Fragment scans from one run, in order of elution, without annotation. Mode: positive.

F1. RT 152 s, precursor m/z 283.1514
>25%: 283.149 | 5-25%: 99.029	189.108	194.100	213.086	221.149	242.829	247.134	247.229	249.146	265.127 | <5%: 199.105	199.167	205.128	254.103	265.164	266.124

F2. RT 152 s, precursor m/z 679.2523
>25%: 337.103	365.133	366.141 | 5-25%: 338.106	366.108	367.133 | <5%: 207.071	243.112	267.055	297.166	337.031	338.058	365.066	365.186	489.148

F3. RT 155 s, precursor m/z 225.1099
>25%: 121.104	123.071	165.117	169.081	173.094	207.138	209.153	217.061 | 5-25%: 197.001	207.093	209.126	210.009

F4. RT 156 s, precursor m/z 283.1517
>25%: 283.150 | 5-25%: 105.029	109.067	123.096	140.121	149.130	157.126	197.107	209.064	211.079	213.192	243.014	247.140	264.096	265.047	265.140	265.167	265.251	266.232	277.076	281.148 | <5%: 266.990

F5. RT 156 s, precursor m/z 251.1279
>25%: 177.008	232.123	251.126 | 5-25%: 114.927	134.971	147.045	158.094	187.123	204.076	214.120	235.213	246.128 | <5%: 233.187

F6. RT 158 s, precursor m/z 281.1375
>25%: 279.095	281.136 | 5-25%: 123.123	141.084	155.072	161.134	183.060	205.068	213.042	225.956	231.035	232.053	239.047	248.177	249.034	263.126	265.148 | <5%: 139.074

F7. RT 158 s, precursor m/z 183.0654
>25%: 123.042	155.067	165.093	183.062 | 5-25%: 95.047	113.973	123.026	125.059	137.127	140.043	151.077	155.106	159.969	167.111	173.082	177.011

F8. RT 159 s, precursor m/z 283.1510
>25%: 90.082	129.095	139.070	157.090	168.149	170.928	173.151	175.104	176.043	188.076	193.120	209.192	210.193	237.080	247.242	256.963	263.098	265.133	265.259	267.129	267.168	281.138

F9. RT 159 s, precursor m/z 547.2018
>25%: 233.081	337.105	338.105 | 5-25%: 225.843	338.068	365.142	373.046	373.154	405.097 | <5%: 234.055	235.064	249.078	249.123	251.091	277.109	295.154	321.160	335.118	336.998	339.175	339.905	481.262

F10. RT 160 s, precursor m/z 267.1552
>25%: 249.110	267.155 | 5-25%: 231.104 | <5%: 143.091	155.080	159.080	160.076	162.051	173.142	180.108	188.079	189.098	190.122	193.076	203.073	204.081	208.104	209.122	237.116	249.029	250.117	265.225

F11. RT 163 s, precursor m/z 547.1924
>25%: 337.107 | 5-25%: 233.076	249.118	338.102 | <5%: 185.091	211.134	234.064	234.088	245.070	265.999	283.141	319.146	333.049	337.018	351.091	365.088	365.124	373.157	528.141	540.725

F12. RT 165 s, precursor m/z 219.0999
>25%: 141.034	141.064	178.996	189.072	189.088	201.088 | 5-25%: 159.050

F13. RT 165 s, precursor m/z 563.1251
>25%: 337.103 | 5-25%: 139.074	155.151	181.047	203.066	219.144	222.053	236.986	249.056	251.082	253.149	281.146	291.123	337.060	356.187	364.988	365.084	365.140	511.183	520.187	525.178	542.238

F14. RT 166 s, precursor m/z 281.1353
>25%: 281.137 | 5-25%: 98.981	99.043	111.082	115.056	123.034	123.117	149.132	157.081	160.083	165.069	165.091	177.090	197.011	218.098	219.141	265.142	265.249	267.053	279.104

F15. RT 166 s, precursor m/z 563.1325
>25%: 337.106 | 5-25%: 207.097	249.070	249.116	251.126	282.152	293.102	297.155	301.083	307.023	311.186	321.092	337.024	338.095	338.123	355.141	365.120	401.104	409.116	525.290	561.034	561.217

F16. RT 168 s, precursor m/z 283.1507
>25%: 97.061	99.045	101.064	123.027	123.039	125.096	141.084	144.087	163.077	179.117	192.150	216.106	220.096	225.103	227.049	229.123	252.104	264.112	265.126	265.146	266.255	281.120

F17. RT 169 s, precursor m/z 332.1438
>25%: 149.060 | 5-25%: 105.032	107.045	149.009	150.039	150.065	162.071	163.112	167.057	189.086	209.107	212.077	269.078	277.111	283.124	285.137	287.066	297.069	315.140 | <5%: 165.057	179.003	253.087

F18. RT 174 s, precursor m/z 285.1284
>25%: 85.098	103.054	119.917	137.060	148.086	149.094	163.076	165.095	181.090	193.122	207.129	209.109	210.195	237.123	247.197	249.153	255.151	265.147	266.139	267.117	267.258	283.149

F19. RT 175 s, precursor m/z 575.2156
>25%: 261.106	307.162	337.096	365.134	575.215 | 5-25%: 129.058	149.036	192.978	211.062	219.059	249.074	267.158	283.123	301.130	308.187	335.104	337.024	338.102	363.149	366.115	366.145	452.160

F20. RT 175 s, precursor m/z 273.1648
>25%: 99.043	107.038	189.065	193.115	203.117	238.111	271.266

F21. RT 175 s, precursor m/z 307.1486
>25%: 305.114	307.145 | 5-25%: 105.030	109.064	155.103	178.118	179.071	181.094	187.114	223.102	261.090	288.049	289.144	290.098	290.139	291.218

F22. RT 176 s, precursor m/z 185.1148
>25%: 185.111 | 5-25%: 125.057	181.120

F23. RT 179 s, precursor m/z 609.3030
>25%: 267.156 | 5-25%: 268.161	365.130 | <5%: 267.102	268.116	337.086	363.162	366.142	367.159	367.201

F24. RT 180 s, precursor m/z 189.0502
>25%: 189.054 | 5-25%: 105.028	171.079

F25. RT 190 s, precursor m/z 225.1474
>25%: 135.077	166.038	191.104	207.139	209.149 | 5-25%: 99.047	137.102	150.099	152.053	162.028	167.144	169.067	183.103	197.017	208.145	209.177	217.043

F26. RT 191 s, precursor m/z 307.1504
>25%: 307.151 | 5-25%: 161.094	193.092	197.011	205.112	245.148	247.146	257.032	265.077	279.115	305.142 | <5%: 149.047	165.024	167.103	180.811	225.052	231.068	263.058	287.176	289.148	291.198	302.097

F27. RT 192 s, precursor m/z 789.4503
>25%: 789.442 | <5%: 143.091	171.095	191.102	203.130	253.194	261.132	263.147	291.178	303.204	321.125	339.106	373.119	393.206	398.140	399.082	451.247	477.224	500.300	509.196	541.262	574.374

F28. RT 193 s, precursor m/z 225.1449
>25%: 225.145 | 5-25%: 91.054	94.034	109.066	121.096	127.116	131.088	135.077	147.123	149.127	163.081	167.055	181.045	181.122	189.130	207.108	207.129	208.084 | <5%: 125.048

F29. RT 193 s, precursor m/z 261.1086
>25%: 97.103	107.047	175.923	182.103	183.141	186.131	215.026	225.156	226.154	227.125	229.058	243.092	243.132	243.163	244.158	245.139	259.050	259.180

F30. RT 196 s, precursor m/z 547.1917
>25%: 337.104 | 5-25%: 233.077	338.104 | <5%: 181.051	335.134	337.166	339.111

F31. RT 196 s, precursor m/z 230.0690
>25%: 105.033	150.064	179.000	197.015	215.022	230.070 | 5-25%: 77.045	106.027	106.043	148.996	149.022	149.055	151.070	160.984	163.025	181.023	207.058	211.094	212.096	213.097	214.111	225.065

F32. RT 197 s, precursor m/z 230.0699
>25%: 105.033	215.019 | 5-25%: 106.037	149.033	149.059	150.060	160.988	163.020	179.002	181.036	197.015	207.059	212.097	216.030	225.064 | <5%: 145.022	161.958	165.981	178.974	198.028	199.002	213.060

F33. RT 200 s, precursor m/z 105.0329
>25%: 105.035 | 5-25%: 105.014 | <5%: 105.286

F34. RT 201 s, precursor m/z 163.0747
>25%: 105.031	163.072 | 5-25%: 94.998	121.066	139.002	156.986

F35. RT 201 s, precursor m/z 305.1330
>25%: 157.079	173.099	181.041	205.978	226.075	251.156	268.077	273.113	287.134	289.128	303.120 | 5-25%: 285.045

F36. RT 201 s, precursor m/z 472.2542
>25%: 233.075	261.104	262.117	265.130 | 5-25%: 150.062	163.036	171.100	177.111	188.102	191.093	197.167	233.026	234.076	245.064	251.112	263.109	337.109	347.135	380.285	437.117	469.178	472.248

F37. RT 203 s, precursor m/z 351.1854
>25%: 105.036	349.153	349.213	351.181 | 5-25%: 111.047	121.027	151.085	153.056	166.114	182.063	211.103	235.093	245.134	252.016	263.162	275.129	288.156	290.037	293.129	305.106	334.210	335.157

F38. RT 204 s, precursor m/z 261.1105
>25%: 163.115	183.097	199.096	217.066	225.159	227.101	227.135	231.037	232.952	238.092	243.176	245.143 | 5-25%: 231.065	258.961

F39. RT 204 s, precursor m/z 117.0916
>25%: 117.090 | 5-25%: 89.059 | <5%: 75.044	83.051	101.059

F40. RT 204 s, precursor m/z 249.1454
>25%: 249.145 | 5-25%: 175.014	193.033	215.009	217.063	229.131	231.146	247.065 | <5%: 204.981	215.760

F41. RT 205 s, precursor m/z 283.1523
>25%: 180.078	183.098	205.109	214.065	215.023	223.105	223.137	265.145	265.190	266.146	267.062	267.127	281.173	283.149 | 5-25%: 101.060	111.115	131.033	137.059	151.115	186.156	199.174	209.070

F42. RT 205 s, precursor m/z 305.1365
>25%: 105.032	109.101	127.046	135.085	155.089	161.072	223.078	224.061	231.046	242.153	242.991	243.103	251.047	257.174	283.059	303.176 | 5-25%: 265.158

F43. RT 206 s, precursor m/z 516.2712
>25%: 233.081	305.098	305.140	516.275 | 5-25%: 133.084	211.095	211.164	222.137	277.101	282.087	304.120	306.125	337.085	338.094	347.090	398.117	401.155	470.105	471.164	491.224	505.793	513.117

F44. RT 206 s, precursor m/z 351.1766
>25%: 351.175 | 5-25%: 97.072	121.060	128.072	149.047	167.032	184.090	190.780	192.979	215.127	226.137	235.041	235.087	253.169	277.175	289.121	293.119	307.135	310.125	333.202	349.105	349.203

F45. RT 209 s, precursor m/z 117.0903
>25%: 117.091 | 5-25%: 75.046

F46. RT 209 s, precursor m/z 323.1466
>25%: 323.143 | 5-25%: 114.057	136.983	151.098	172.130	177.094	181.083	201.053	201.114	208.073	225.151	245.109	250.022	260.183	261.174	265.235	281.105	287.122	304.152	307.149	321.130	321.182

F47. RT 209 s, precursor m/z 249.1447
>25%: 249.145 | <5%: 95.077	209.072	212.091	220.097	221.063	233.150

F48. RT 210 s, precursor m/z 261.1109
>25%: 162.140	201.126	202.091	219.105	243.120	245.071

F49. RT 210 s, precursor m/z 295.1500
>25%: 295.153 | 5-25%: 93.063	101.065	116.002	135.082	145.107	165.124	212.071	241.097	259.085	259.182	263.076	267.047	268.041	277.094	285.061	293.137	293.169

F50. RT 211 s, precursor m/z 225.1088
>25%: 225.107 | 5-25%: 99.046	121.039	133.047	151.114	163.002	185.097	190.098	198.981	207.127	209.120	209.148 | <5%: 97.016	161.095	163.074	183.025	198.053	223.132

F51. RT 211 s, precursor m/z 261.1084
>25%: 261.106 | 5-25%: 107.057	112.063	113.058	135.107	199.116	200.170 | <5%: 133.098

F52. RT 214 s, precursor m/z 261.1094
>25%: 87.079	109.097	127.119	155.110	187.118	201.149	207.146	215.022	219.057	221.104	240.018

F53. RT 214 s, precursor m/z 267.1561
>25%: 267.154 | 5-25%: 101.063	139.034	161.090	207.088	209.109	215.015	220.140	233.040	233.150	245.078	247.065	249.135	251.040	251.110	259.914	265.159 | <5%: 103.103

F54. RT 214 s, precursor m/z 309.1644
>25%: 105.025	123.119	155.024	168.038	209.121	225.102	233.162	251.079	265.175	291.150	291.172	293.109	293.184	293.220	307.077	307.116	307.153	307.206 | 5-25%: 173.129	273.137	273.322	292.200

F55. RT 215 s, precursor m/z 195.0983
>25%: 99.047	111.084	133.089	154.994	177.134 | 5-25%: 173.787

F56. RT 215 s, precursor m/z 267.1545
>25%: 267.156 | 5-25%: 117.097	139.103	155.072	165.143	171.082	189.135	223.105	231.149	240.156	249.114	249.150	250.190	251.210 | <5%: 191.095

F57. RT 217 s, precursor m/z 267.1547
>25%: 261.070	267.153 | 5-25%: 85.103	112.085	121.059	123.083	135.088	160.977	165.054	169.046	191.073	196.104	209.110	233.100	249.077	249.148	250.148	257.084

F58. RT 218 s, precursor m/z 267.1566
>25%: 267.154 | 5-25%: 105.030	123.079	167.103	174.041	189.101	191.068	191.111	197.094	202.026	209.155	219.020	249.145	251.128	263.083 | <5%: 239.005	248.115	251.159

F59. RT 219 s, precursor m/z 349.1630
>25%: 349.160 | 5-25%: 93.071	99.041	153.055	154.115	164.063	197.100	203.107	209.076	211.130	225.151	235.100	245.082	249.098	257.111	273.070	275.195	293.206	295.223	305.155	335.085	347.171

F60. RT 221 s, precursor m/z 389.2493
>25%: 389.252 | <5%: 101.053	161.987	177.123	185.118	186.119	204.086	221.065	228.143	241.111	245.120	245.142	269.086	273.028	276.080	325.116	333.162	338.238	339.235	356.143	373.175	387.124

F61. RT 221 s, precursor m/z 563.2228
>25%: 337.106 | 5-25%: 124.081	249.091	249.115	249.146	250.112	250.154	289.032	293.136	325.117	335.138	338.113	339.111	349.165	353.209	365.149	427.202	561.230 | <5%: 197.122	353.165	401.116	503.268

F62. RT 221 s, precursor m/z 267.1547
>25%: 267.151 | 5-25%: 110.110	175.103	179.075	184.002	195.169	205.175	215.012	233.199	247.251	248.152	249.147	250.149	251.166	265.106	265.130

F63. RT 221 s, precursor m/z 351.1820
>25%: 349.125	349.198 | 5-25%: 123.080	149.046	183.125	199.155	207.080	209.117	211.116	223.121	229.086	232.142	233.128	245.119	247.033	257.104	267.044	270.078	278.221	283.080	297.223	335.198

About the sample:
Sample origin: Homo sapiens
Instrument: maXis
Clinical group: deceased
Method: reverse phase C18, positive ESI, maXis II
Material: skin swab
Treatment: decomposition of donor body outdoors
Extract: 80% methanol
Title: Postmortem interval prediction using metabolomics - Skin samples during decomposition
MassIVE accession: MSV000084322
